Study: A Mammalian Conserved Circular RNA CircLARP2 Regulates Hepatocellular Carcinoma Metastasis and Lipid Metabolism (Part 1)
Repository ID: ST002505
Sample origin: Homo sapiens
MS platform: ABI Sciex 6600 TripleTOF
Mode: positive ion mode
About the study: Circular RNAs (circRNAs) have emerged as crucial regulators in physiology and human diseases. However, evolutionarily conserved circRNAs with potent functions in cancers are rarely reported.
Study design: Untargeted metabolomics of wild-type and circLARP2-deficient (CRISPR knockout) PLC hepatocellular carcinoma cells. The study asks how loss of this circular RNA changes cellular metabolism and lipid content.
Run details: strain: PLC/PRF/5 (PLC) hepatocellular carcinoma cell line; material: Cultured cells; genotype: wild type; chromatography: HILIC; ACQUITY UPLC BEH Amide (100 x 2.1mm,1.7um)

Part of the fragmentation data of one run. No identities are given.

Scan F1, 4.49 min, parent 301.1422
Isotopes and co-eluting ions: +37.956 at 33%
{170.044  100 | 124.036  60 | 124.045  40 | 301.146  40 | 108.026  20 | 140.040  20 | 152.025  20 | 153.016  20}

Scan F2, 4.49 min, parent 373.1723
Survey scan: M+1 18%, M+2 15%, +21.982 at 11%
{156.041  100 | 112.049  12 | 197.013  9 | 112.055  6 | 256.094  6 | 96.962  3 | 197.026  3 | 239.136  3 | 242.086  3 | 243.127  3 | 256.175  3 | 325.161  3 | 156.062  3}

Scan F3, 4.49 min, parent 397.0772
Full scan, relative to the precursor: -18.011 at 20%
{176.061  100 | 156.039  60 | 158.043  60 | 176.072  60 | 324.067  60 | 296.025  40 | 324.055  40 | 176.865  20 | 210.007  20}

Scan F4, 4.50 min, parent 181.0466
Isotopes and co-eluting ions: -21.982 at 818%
{98.975  100 | 54.984  14 | 54.990  5 | 96.077  5}

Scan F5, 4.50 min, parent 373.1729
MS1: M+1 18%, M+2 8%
{156.039  100 | 96.970  7 | 112.056  7 | 184.086  7 | 197.016  7 | 197.034  4 | 242.088  4 | 156.062  4}

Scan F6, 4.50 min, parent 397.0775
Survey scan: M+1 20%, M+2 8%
{176.061  100 | 324.067  100 | 296.033  75 | 324.049  75 | 296.049  50 | 112.898  25 | 156.036  25 | 158.038  25 | 165.961  25 | 242.090  25}

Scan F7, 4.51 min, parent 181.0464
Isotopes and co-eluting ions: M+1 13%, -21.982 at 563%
{98.973  100 | 54.988  18}

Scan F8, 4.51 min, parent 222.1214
{138.055  100 | 96.043  47 | 126.055  37 | 144.068  36 | 84.039  34 | 98.060  19 | 97.026  13 | 109.027  13 | 69.032  12 | 98.970  9 | 81.032  8 | 99.043  5 | 114.055  5 | 60.046  4 | 70.065  4 | 80.052  4 | 43.018  3 | 55.054  3}

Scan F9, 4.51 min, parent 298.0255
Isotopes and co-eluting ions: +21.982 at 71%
{112.895  100 | 40.962  33}

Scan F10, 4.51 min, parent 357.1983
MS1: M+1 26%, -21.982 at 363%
{140.068  100 | 181.054  15 | 96.077  10 | 181.038  10 | 40.960  5 | 182.993  5 | 240.122  5 | 257.026  5 | 340.322  5}

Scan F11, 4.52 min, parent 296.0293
{278.031  100}

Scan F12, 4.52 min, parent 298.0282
{40.960  100 | 136.059  67 | 112.892  33 | 121.085  33 | 166.102  33 | 193.107  33}

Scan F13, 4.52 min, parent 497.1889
{197.020  100 | 256.092  100 | 280.055  100 | 240.126  75 | 181.036  50 | 181.050  50 | 256.105  50 | 280.083  50 | 453.139  50 | 133.084  25 | 176.875  25 | 197.036  25 | 208.004  25 | 296.018  25 | 296.040  25 | 298.009  25 | 298.040  25}

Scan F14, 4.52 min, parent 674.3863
{240.124  100 | 457.252  12 | 181.038  9 | 457.282  6 | 166.074  3 | 232.152  3 | 296.023  3 | 383.211  3 | 457.048  3 | 477.972  3 | 487.035  3 | 540.946  3 | 542.964  3 | 637.981  3}

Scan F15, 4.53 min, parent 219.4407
{85.028  100 | 86.033  58 | 60.080  5 | 57.031  5 | 61.084  3 | 58.038  2}

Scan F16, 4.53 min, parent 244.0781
{100.076  100 | 82.995  50 | 226.056  50}

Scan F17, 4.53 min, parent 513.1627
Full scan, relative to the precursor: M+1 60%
{197.012  100 | 256.101  100 | 296.025  100 | 298.130  50}

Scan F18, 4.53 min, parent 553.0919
{296.035  100 | 296.057  9 | 331.992  9 | 479.069  9 | 553.096  9}

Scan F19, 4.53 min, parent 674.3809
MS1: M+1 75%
{240.122  100 | 181.044  17 | 433.132  11 | 457.246  11 | 181.061  6 | 225.971  6 | 232.145  6 | 232.167  6 | 505.048  6}

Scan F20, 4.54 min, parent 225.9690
{40.960  100 | 45.033  100 | 61.007  100 | 56.045  50 | 56.052  50 | 102.968  50}

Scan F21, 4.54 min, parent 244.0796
{118.079  100 | 143.031  100 | 226.073  100}

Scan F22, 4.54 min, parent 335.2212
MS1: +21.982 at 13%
{218.136  100 | 85.028  71 | 159.059  33 | 60.080  6 | 144.100  5 | 112.892  3}

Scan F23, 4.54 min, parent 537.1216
{296.028  100 | 280.053  46 | 537.122  17 | 112.895  6 | 281.060  6 | 282.055  6 | 165.962  3 | 178.865  3 | 208.024  3 | 278.008  3 | 282.034  3 | 316.003  3 | 327.962  3 | 361.986  3 | 381.096  3 | 416.049  3 | 439.074  3 | 463.082  3}

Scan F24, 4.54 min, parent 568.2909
{469.229  100 | 288.143  84 | 451.221  50 | 136.077  34 | 271.104  34 | 271.141  34 | 281.147  34 | 281.164  34 | 316.158  34 | 316.180  34 | 420.224  34 | 469.202  34 | 169.098  17 | 184.067  17 | 210.005  17 | 225.973  17 | 226.020  17 | 227.966  17}

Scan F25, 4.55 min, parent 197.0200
{70.955  100 | 114.947  50}

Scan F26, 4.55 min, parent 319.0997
{188.005  100 | 141.999  75 | 85.029  50 | 144.009  50 | 218.146  50 | 82.001  25 | 96.923  25 | 142.006  25 | 159.067  25 | 170.038  25}

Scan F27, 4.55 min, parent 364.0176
{192.034  100 | 304.104  100 | 323.124  100}

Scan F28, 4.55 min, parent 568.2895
{469.208  100 | 469.238  100 | 169.103  67 | 271.121  67 | 288.136  67 | 316.163  67 | 209.999  33 | 225.965  33 | 229.096  33 | 246.121  33 | 281.164  33 | 288.160  33 | 306.141  33 | 363.005  33 | 423.208  33 | 434.168  33 | 451.218  33 | 551.277  33}

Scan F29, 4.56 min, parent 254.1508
{137.073  100 | 94.069  3 | 195.116  2}

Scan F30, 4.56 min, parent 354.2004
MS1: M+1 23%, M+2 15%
{137.068  100 | 112.897  4 | 85.025  3 | 94.066  3 | 138.047  3 | 218.132  3 | 92.045  2 | 138.057  2 | 139.056  2 | 139.066  2}

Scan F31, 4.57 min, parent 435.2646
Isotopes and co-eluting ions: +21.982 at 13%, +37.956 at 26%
{218.142  100 | 362.021  41 | 362.037  19 | 85.028  12 | 159.071  6 | 201.113  6 | 264.080  6 | 104.053  5 | 149.942  5 | 153.108  5 | 194.022  5 | 70.061  3 | 137.068  3 | 153.094  3 | 201.097  3 | 229.092  3 | 229.113  3 | 263.088  3}

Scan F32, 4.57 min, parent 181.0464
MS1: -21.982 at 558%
{98.977  100 | 54.986  16 | 56.966  4}

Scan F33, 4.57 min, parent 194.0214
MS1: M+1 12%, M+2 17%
{40.961  100 | 88.076  100 | 98.972  100 | 135.037  100 | 148.078  100}

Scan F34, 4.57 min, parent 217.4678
{85.032  100}

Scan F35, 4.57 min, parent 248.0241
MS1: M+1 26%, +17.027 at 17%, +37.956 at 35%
{144.011  100 | 86.963  75 | 81.993  50 | 98.972  50 | 115.986  50 | 142.004  50 | 90.052  25 | 93.988  25 | 98.980  25 | 124.069  25 | 124.084  25 | 139.989  25 | 170.064  25}

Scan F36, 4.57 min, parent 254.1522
{137.071  100 | 195.120  5 | 94.066  3}

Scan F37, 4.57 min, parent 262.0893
{40.961  100 | 218.059  6 | 86.060  2 | 118.088  2 | 137.069  2 | 146.067  2 | 188.046  2 | 188.065  2}

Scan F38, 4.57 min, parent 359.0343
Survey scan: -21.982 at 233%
{359.035  100 | 140.067  75 | 240.094  50 | 159.096  25 | 223.076  25 | 258.061  25}

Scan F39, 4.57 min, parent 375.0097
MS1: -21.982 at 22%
{156.043  100 | 159.110  100 | 225.957  100 | 243.974  100 | 334.083  100 | 375.012  100}

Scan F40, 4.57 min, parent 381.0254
{263.065  100 | 209.995  60 | 308.095  60 | 194.030  40 | 215.030  20 | 228.044  20 | 232.041  20 | 261.140  20 | 280.060  20 | 321.188  20}

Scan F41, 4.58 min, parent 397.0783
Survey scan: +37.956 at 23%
{209.997  100 | 324.062  80 | 187.992  40 | 225.982  40 | 337.058  40 | 144.006  20 | 176.059  20 | 209.983  20 | 225.951  20 | 225.957  20 | 296.026  20}

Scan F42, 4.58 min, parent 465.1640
{244.077  100 | 112.898  6 | 223.999  6 | 225.961  6 | 226.052  6 | 226.065  6 | 296.030  6}

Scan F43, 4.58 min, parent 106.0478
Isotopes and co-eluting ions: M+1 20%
{63.008  100 | 44.048  50 | 70.061  50}

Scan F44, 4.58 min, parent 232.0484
{161.082  100 | 85.030  45 | 160.074  21 | 133.086  13 | 56.048  8 | 82.991  8 | 132.083  8 | 139.019  8 | 146.062  8 | 176.111  8 | 61.005  4 | 70.060  4 | 71.051  4 | 78.047  4 | 111.003  4 | 126.031  4 | 126.049  4 | 138.035  4}

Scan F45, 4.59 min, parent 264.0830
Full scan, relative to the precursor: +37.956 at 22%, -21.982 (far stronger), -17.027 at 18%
{45.044  100 | 40.964  67 | 58.060  33 | 90.055  33 | 91.055  33 | 134.017  33 | 200.119  33 | 216.055  33 | 246.070  33}

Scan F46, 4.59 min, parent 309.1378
{170.064  100 | 122.070  53 | 188.079  41 | 122.081  25 | 140.055  16 | 81.039  8 | 81.048  8 | 99.021  8 | 112.108  8}

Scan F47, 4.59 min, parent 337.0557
{188.006  100 | 144.007  33 | 141.994  21 | 81.996  16 | 218.140  16 | 86.955  11 | 114.885  11 | 120.097  11 | 218.986  11 | 289.041  11 | 85.021  5 | 112.886  5 | 113.988  5 | 115.984  5 | 126.991  5 | 141.981  5 | 161.977  5 | 161.997  5}

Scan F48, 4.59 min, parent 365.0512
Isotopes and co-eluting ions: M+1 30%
{194.016  100 | 213.991  16}

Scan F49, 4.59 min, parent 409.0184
{188.006  100 | 222.012  75 | 237.988  75 | 188.015  50 | 248.023  50 | 289.058  50 | 193.959  25 | 209.989  25 | 210.005  25 | 225.965  25 | 260.067  25}

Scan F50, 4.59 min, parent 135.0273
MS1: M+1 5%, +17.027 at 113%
{63.005  100 | 60.989  67 | 46.974  33 | 53.037  33 | 73.996  33 | 87.002  33 | 89.014  33}

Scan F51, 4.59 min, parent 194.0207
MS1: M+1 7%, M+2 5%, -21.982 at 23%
{135.045  100}

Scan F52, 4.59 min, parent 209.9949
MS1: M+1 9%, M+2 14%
{59.049  100 | 45.033  50}

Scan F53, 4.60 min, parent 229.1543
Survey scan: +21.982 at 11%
{70.064  100 | 81.998  15 | 86.954  15 | 141.999  10 | 40.959  5 | 79.976  5 | 81.988  5 | 86.091  5 | 86.962  5 | 98.950  5 | 100.973  5 | 115.983  5 | 139.985  5}

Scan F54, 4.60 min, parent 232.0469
{161.084  100 | 85.026  52 | 160.081  13 | 133.089  10 | 61.012  7 | 82.997  7 | 119.037  7 | 126.035  7 | 133.101  7 | 139.021  7 | 156.009  7 | 57.032  3 | 60.079  3 | 112.019  3 | 113.006  3 | 133.041  3 | 144.100  3 | 146.053  3}

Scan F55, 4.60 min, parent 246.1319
{85.032  100 | 60.080  18 | 103.045  12 | 175.106  12 | 43.016  6 | 129.107  6 | 143.955  6 | 144.958  6 | 162.109  6}

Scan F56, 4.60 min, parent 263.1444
{204.107  100 | 40.958  49 | 204.093  49 | 86.100  33 | 144.068  33 | 221.116  33 | 60.054  16 | 109.026  16 | 132.101  16 | 151.042  16 | 179.100  16 | 186.076  16 | 246.099  16 | 246.114  16 | 246.125  16 | 263.147  16}

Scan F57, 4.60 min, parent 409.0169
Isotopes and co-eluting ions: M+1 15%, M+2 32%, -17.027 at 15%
{188.004  100 | 248.038  55 | 237.986  41 | 258.061  28 | 139.995  14 | 222.007  14 | 289.041  14 | 289.065  14}

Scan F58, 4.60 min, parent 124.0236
{42.034  100 | 82.995  33}

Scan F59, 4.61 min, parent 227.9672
{40.960  100 | 96.056  100 | 112.043  100 | 127.952  100}

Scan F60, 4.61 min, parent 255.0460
{138.076  100 | 137.073  57 | 112.043  24 | 196.110  24 | 74.006  18 | 85.033  12 | 92.014  12 | 130.056  12 | 131.038  12 | 196.132  12 | 82.996  6 | 84.039  6 | 84.075  6 | 98.055  6 | 125.072  6 | 126.071  6 | 160.008  6 | 167.116  6}

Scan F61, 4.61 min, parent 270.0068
{81.998  100 | 142.004  100 | 144.016  60 | 188.000  60 | 86.956  40 | 188.007  40 | 93.994  20 | 115.975  20 | 126.988  20 | 136.076  20}

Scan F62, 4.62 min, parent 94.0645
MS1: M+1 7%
{78.030  100}

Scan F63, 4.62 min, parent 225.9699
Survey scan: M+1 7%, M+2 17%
{102.970  100 | 110.069  100 | 120.049  100}

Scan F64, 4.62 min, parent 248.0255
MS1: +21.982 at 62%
{81.997  100 | 141.996  70 | 86.960  42 | 98.976  42 | 144.010  28 | 85.028  14 | 94.000  14 | 100.968  14 | 113.968  14 | 115.978  14 | 137.068  14 | 141.986  14 | 188.007  14}

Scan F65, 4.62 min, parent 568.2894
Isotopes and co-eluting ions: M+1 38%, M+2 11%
{271.121  100 | 469.235  100 | 209.993  75 | 225.961  50 | 225.978  50 | 469.208  50 | 194.020  25 | 225.990  25 | 229.111  25 | 288.134  25 | 381.030  25 | 420.224  25 | 451.173  25 | 533.238  25}

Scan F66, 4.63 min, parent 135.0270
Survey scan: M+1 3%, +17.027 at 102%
{63.003  100 | 46.977  67 | 53.040  33 | 60.989  33 | 72.988  33 | 73.995  33 | 89.018  33 | 107.044  33}

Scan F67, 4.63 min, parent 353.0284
{138.055  100 | 143.960  100 | 137.081  40 | 144.069  40 | 186.074  40 | 203.996  40 | 56.047  20 | 94.066  20 | 126.047  20 | 145.971  20 | 159.974  20 | 161.982  20 | 203.964  20 | 207.986  20 | 251.971  20 | 252.122  20 | 307.995  20}

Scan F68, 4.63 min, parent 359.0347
{359.040  100 | 140.061  50 | 143.123  50 | 240.098  50 | 72.080  25 | 86.096  25 | 143.106  25 | 181.957  25 | 181.968  25}

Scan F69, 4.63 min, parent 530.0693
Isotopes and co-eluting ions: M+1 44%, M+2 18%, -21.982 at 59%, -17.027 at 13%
{530.062  100 | 359.056  60 | 194.016  40 | 209.980  20 | 359.021  20}

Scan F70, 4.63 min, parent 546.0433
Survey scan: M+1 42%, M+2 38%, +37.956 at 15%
{194.026  100 | 209.993  100 | 546.046  67 | 194.034  33 | 222.005  33 | 375.017  33 | 375.049  33}

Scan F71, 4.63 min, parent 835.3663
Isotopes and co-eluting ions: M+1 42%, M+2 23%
{835.364  100 | 225.954  13 | 237.979  13}

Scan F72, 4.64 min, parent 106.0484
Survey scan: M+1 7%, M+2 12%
{63.006  100}

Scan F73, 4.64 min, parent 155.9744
{110.072  100 | 55.933  41 | 72.934  41 | 83.055  41 | 70.954  27 | 72.078  27 | 114.944  27 | 56.049  14 | 70.964  14 | 72.086  14 | 82.047  14 | 85.070  14 | 93.040  14 | 112.047  14}

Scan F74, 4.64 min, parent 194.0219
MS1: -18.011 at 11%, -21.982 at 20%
{120.082  100 | 122.090  100 | 40.962  50 | 45.046  50 | 105.005  50 | 122.097  50}
